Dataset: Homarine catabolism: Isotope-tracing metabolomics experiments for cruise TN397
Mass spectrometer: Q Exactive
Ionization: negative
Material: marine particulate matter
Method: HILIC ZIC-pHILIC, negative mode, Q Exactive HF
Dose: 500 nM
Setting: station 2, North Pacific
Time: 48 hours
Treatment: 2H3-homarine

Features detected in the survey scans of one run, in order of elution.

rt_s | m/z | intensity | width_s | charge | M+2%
1008 | 96.0192 | 6.7e4 | 46 | - | -
1008 | 164.0651 | 6.4e4 | 18 | - | -
1008 | 243.0998 | 5.6e4 | 31 | - | -
1008 | 114.0550 | 5.5e4 | 43 | - | -
1008 | 115.0057 | 5.3e4 | 66 | - | -
1009 | 133.0397 | 1.6e5 | 47 | - | -
1009 | 125.0711 | 5.5e4 | 21 | - | -
1010 | 84.0443 | 6.7e4 | 48 | - | -
1010 | 61.0430 | 6.0e4 | 13 | - | -
1010 | 169.0512 | 5.9e4 | 41 | - | -
1010 | 136.8907 | 5.0e4 | 18 | - | -
1011 | 189.0777 | 2.3e5 | 48 | - | -
1011 | 96.0444 | 6.2e4 | 51 | - | -
1012 | 135.0190 | 6.5e4 | 45 | - | -
1012 | 99.0552 | 5.4e4 | 19 | - | -
1012 | 237.1242 | 5.4e4 | 11 | - | -
1013 | 110.0349 | 5.7e5 | 40 | - | -
1013 | 107.0240 | 5.0e5 | 46 | - | -
1013 | 130.0401 | 5.0e5 | 54 | - | -
1013 | 123.0553 | 4.8e5 | 47 | - | -
1013 | 124.0506 | 4.6e5 | 7 | - | -
1013 | 149.0460 | 2.6e5 | 48 | - | -
1013 | 61.0019 | 2.4e5 | 8 | - | -
1013 | 140.0456 | 1.9e5 | 42 | - | -
1013 | 158.0464 | 1.5e5 | 21 | - | -
1013 | 202.0731 | 1.5e5 | 51 | - | -
1013 | 135.0667 | 1.1e5 | 42 | - | -
1013 | 61.0268 | 1.0e5 | 14 | - | -
1013 | 159.0303 | 9.1e4 | 8 | - | -
1013 | 95.0603 | 8.9e4 | 24 | - | -
1013 | 142.0401 | 8.5e4 | 30 | - | -
1013 | 185.0826 | 8.2e4 | 27 | - | -
1013 | 116.0343 | 7.3e4 | 67 | - | -
1013 | 228.0888 | 7.1e4 | 40 | - | -
1013 | 109.0032 | 6.8e4 | 12 | - | -
1013 | 85.0031 | 5.5e4 | 16 | - | -
1014 | 131.0354 | 5.8e5 | 45 | - | -
1014 | 198.0781 | 1.8e5 | 38 | - | -
1014 | 161.0825 | 1.4e5 | 21 | - | -
1014 | 138.0300 | 1.4e5 | 40 | - | -
1014 | 123.0189 | 1.2e5 | 49 | - | -
1014 | 201.0778 | 1.1e5 | 12 | - | -
1014 | 176.0823 | 7.8e4 | 32 | - | -
1014 | 154.0613 | 7.1e4 | 48 | - | -
1014 | 162.0301 | 6.1e4 | 42 | - | -
1015 | 138.0664 | 2.6e5 | 47 | - | -
1015 | 72.9919 | 1.2e5 | 56 | - | -
1016 | 151.0505 | 9.9e4 | 41 | - | -
1017 | 65.9974 | 3.2e5 | 46 | - | -
1017 | 144.9745 | 5.1e4 | 18 | - | -
1018 | 150.0664 | 4.1e5 | 48 | - | -
1018 | 76.0028 | 2.1e5 | 38 | - | -
1018 | 134.8937 | 1.7e5 | 15 | - | -
1018 | 194.9054 | 1.4e5 | 37 | - | -
1018 | 216.0888 | 1.4e5 | 35 | - | -
1018 | 117.9276 | 1.3e5 | 28 | - | -
1018 | 72.0079 | 1.2e5 | 48 | - | -
1018 | 184.0623 | 1.2e5 | 23 | - | -
1018 | 203.0933 | 8.0e4 | 44 | - | -
1018 | 66.0166 | 7.6e4 | 30 | - | -
1018 | 115.0502 | 7.3e4 | 20 | - | -
1018 | 99.9247 | 6.0e4 | 17 | - | -
1018 | 213.0889 | 5.2e4 | 7 | - | -
1019 | 61.0007 | 5.1e5 | 45 | - | -
1019 | 175.0619 | 3.2e5 | 47 | - | -
1019 | 125.0346 | 2.9e5 | 43 | - | -
1019 | 177.0775 | 2.1e5 | 47 | - | -
1019 | 98.0348 | 1.3e5 | 48 | - | -
1019 | 135.0301 | 1.2e5 | 11 | - | -
1019 | 108.0386 | 1.1e5 | 46 | - | -
1019 | 85.0396 | 7.4e4 | 48 | - | -
1019 | 149.0823 | 5.2e4 | 13 | - | -
1020 | 61.0166 | 5.8e5 | 7 | - | -
1020 | 200.0937 | 9.0e4 | 49 | - | -
1020 | 126.0299 | 8.2e4 | 35 | - | -
1021 | 73.0157 | 2.6e5 | 41 | - | -
1021 | 117.0196 | 1.2e5 | 14 | - | -
1021 | 225.0891 | 7.8e4 | 37 | - | -
1021 | 158.0352 | 6.4e4 | 47 | - | -
1021 | 141.0660 | 5.4e4 | 44 | - | -
1022 | 107.0433 | 4.5e5 | 47 | - | -
1022 | 98.0236 | 3.5e5 | 61 | - | -
1022 | 186.0779 | 2.6e5 | 48 | 1 | -
1022 | 84.0192 | 1.9e5 | 48 | - | -
1022 | 160.0508 | 1.7e5 | 44 | - | -
1022 | 173.0826 | 1.6e5 | 41 | - | -
1022 | 146.0351 | 1.6e5 | 54 | - | -
1022 | 120.0192 | 1.3e5 | 44 | - | -
1022 | 178.0616 | 9.8e4 | 41 | - | -
1022 | 174.0779 | 8.8e4 | 36 | - | -
1022 | 149.0347 | 5.9e4 | 21 | - | -
1022 | 127.0139 | 5.8e4 | 11 | - | -
1022 | 118.0036 | 5.6e4 | 40 | - | -
1022 | 226.0734 | 5.0e4 | 18 | - | -
1023 | 134.0350 | 6.1e5 | 40 | - | -
1023 | 95.0240 | 5.9e5 | 27 | - | -
1023 | 133.0510 | 5.6e5 | 45 | - | -
1023 | 163.0618 | 5.4e5 | 47 | - | -
1023 | 90.0086 | 4.8e5 | 46 | - | -
1023 | 97.0396 | 4.7e5 | 40 | - | -
1023 | 111.0553 | 4.5e5 | 43 | - | -
1023 | 118.0400 | 4.4e5 | 14 | - | -
1023 | 159.0668 | 4.3e5 | 46 | 1 | -
1023 | 93.0083 | 4.3e5 | 43 | - | -
1023 | 124.0506 | 4.2e5 | 18 | - | -
1023 | 157.0512 | 4.2e5 | 42 | 1 | -
1023 | 171.0669 | 3.9e5 | 46 | - | -
1023 | 162.0665 | 3.1e5 | 46 | - | -
1023 | 121.0397 | 2.9e5 | 47 | - | -
1023 | 147.0667 | 2.8e5 | 56 | - | -
1023 | 67.0289 | 2.6e5 | 43 | - | -
1023 | 116.0243 | 2.5e5 | 46 | - | -
1023 | 111.0189 | 2.4e5 | 43 | - | -
1023 | 161.0461 | 2.3e5 | 40 | - | -
1023 | 119.0241 | 2.3e5 | 43 | - | -
1023 | 89.0133 | 2.2e5 | 48 | - | -
1023 | 137.0347 | 1.9e5 | 23 | - | -
1023 | 172.0622 | 1.9e5 | 39 | - | -
1023 | 146.0715 | 1.7e5 | 47 | - | -
1023 | 114.0186 | 1.7e5 | 67 | - | -
1023 | 166.0615 | 1.5e5 | 48 | - | -
1023 | 173.0462 | 1.5e5 | 55 | - | -
1023 | 104.0243 | 1.4e5 | 34 | - | -
1023 | 150.0300 | 1.3e5 | 20 | - | -
1023 | 127.0503 | 1.2e5 | 40 | - | -
1023 | 94.0035 | 1.2e5 | 46 | - | -
1023 | 174.0666 | 1.2e5 | 21 | - | -
1023 | 165.0774 | 1.1e5 | 46 | - | -
1023 | 61.0360 | 1.0e5 | 37 | - | -
1023 | 98.9548 | 9.8e4 | 20 | - | -
1023 | 160.0621 | 9.7e4 | 47 | - | -
1023 | 179.0568 | 9.5e4 | 35 | - | -
1023 | 214.0803 | 9.4e4 | 14 | - | -
1023 | 151.0616 | 9.3e4 | 24 | - | -
1023 | 191.0569 | 9.0e4 | 35 | - | -
1023 | 210.0783 | 8.3e4 | 50 | - | -
1023 | 196.0625 | 8.2e4 | 12 | - | -
1023 | 170.0466 | 6.2e4 | 24 | - | -
1023 | 112.0505 | 5.7e4 | 39 | - | -
1023 | 177.0411 | 5.7e4 | 40 | - | -
1023 | 85.0032 | 5.6e4 | 13 | - | -
1023 | 172.0509 | 5.4e4 | 21 | - | -
1023 | 180.0772 | 5.0e4 | 44 | - | -
1024 | 108.0192 | 3.7e5 | 47 | - | -
1024 | 144.0558 | 1.9e5 | 56 | - | -
1024 | 191.0932 | 8.7e4 | 38 | - | -
1024 | 155.0355 | 8.7e4 | 35 | - | -
1024 | 158.0716 | 8.2e4 | 20 | - | -
1024 | 213.0888 | 7.2e4 | 7 | - | -
1024 | 125.0710 | 5.1e4 | 17 | - | -
1025 | 190.0729 | 1.2e5 | 41 | - | -
1025 | 78.9177 | 1.0e5 | 71 | - | -
1025 | 176.0571 | 5.8e4 | 37 | - | -
1025 | 123.0302 | 5.5e4 | 48 | - | -
1026 | 93.0447 | 7.3e4 | 48 | - | -
1027 | 112.9982 | 1.6e5 | 52 | - | -
1028 | 157.0113 | 5.9e4 | 34 | - | -
1028 | 61.0430 | 5.8e4 | 17 | - | -
1028 | 93.0195 | 5.8e4 | 28 | - | -
1029 | 61.9959 | 5.3e5 | 177 | - | -
1029 | 209.0088 | 3.1e5 | 11 | - | -
1029 | 165.0185 | 8.8e4 | 11 | - | -
1029 | 200.0573 | 6.0e4 | 64 | - | -
1029 | 168.0407 | 5.9e4 | 34 | - | -
1030 | 99.0189 | 3.2e5 | 67 | - | -
1030 | 139.0504 | 1.4e5 | 39 | - | -
1030 | 135.0302 | 1.1e5 | 8 | - | -
1030 | 237.1242 | 5.3e4 | 29 | - | -
1031 | 110.0236 | 1.0e5 | 47 | - | -
1031 | 211.0735 | 5.3e4 | 29 | - | -
1032 | 187.0620 | 1.7e5 | 65 | - | -
1032 | 115.0291 | 7.8e4 | 54 | - | -
1032 | 122.0713 | 5.9e4 | 40 | - | -
1032 | 241.0845 | 5.5e4 | 17 | - | -
1033 | 111.0553 | 3.2e5 | 5 | - | -
1034 | 86.0236 | 4.8e5 | 48 | - | -
1034 | 134.0714 | 1.5e5 | 44 | - | -
1034 | 112.0393 | 1.0e5 | 53 | - | -
1034 | 119.0353 | 6.7e4 | 25 | - | -
1034 | 94.0399 | 6.1e4 | 8 | - | -
1038 | 134.9599 | 8.6e4 | 53 | - | -
1039 | 132.9833 | 3.4e5 | 88 | - | -
1042 | 117.9276 | 1.6e5 | 14 | - | -
1042 | 194.9054 | 1.4e5 | 11 | - | -
1042 | 134.8937 | 8.0e4 | 13 | - | -
1042 | 214.0805 | 8.0e4 | 40 | - | -
1042 | 222.9296 | 6.0e4 | 23 | - | -
1043 | 133.0397 | 5.9e4 | 8 | - | -
1043 | 99.9247 | 5.7e4 | 17 | - | -
1043 | 114.9330 | 5.6e4 | 22 | - | -
1043 | 88.0393 | 5.0e4 | 8 | - | -
1044 | 91.0290 | 4.9e5 | 6 | - | -
1045 | 213.0734 | 8.3e4 | 7 | - | -
1050 | 215.0095 | 5.3e4 | 25 | - | -
1051 | 205.1594 | 6.3e4 | 15 | - | -
1052 | 61.0368 | 7.9e4 | 18 | - | -
1053 | 112.9362 | 1.2e5 | 13 | - | -
1056 | 98.9657 | 6.1e5 | 11 | - | -
1056 | 82.0399 | 5.5e5 | 6 | - | -
1056 | 90.0086 | 3.5e5 | 3 | - | -
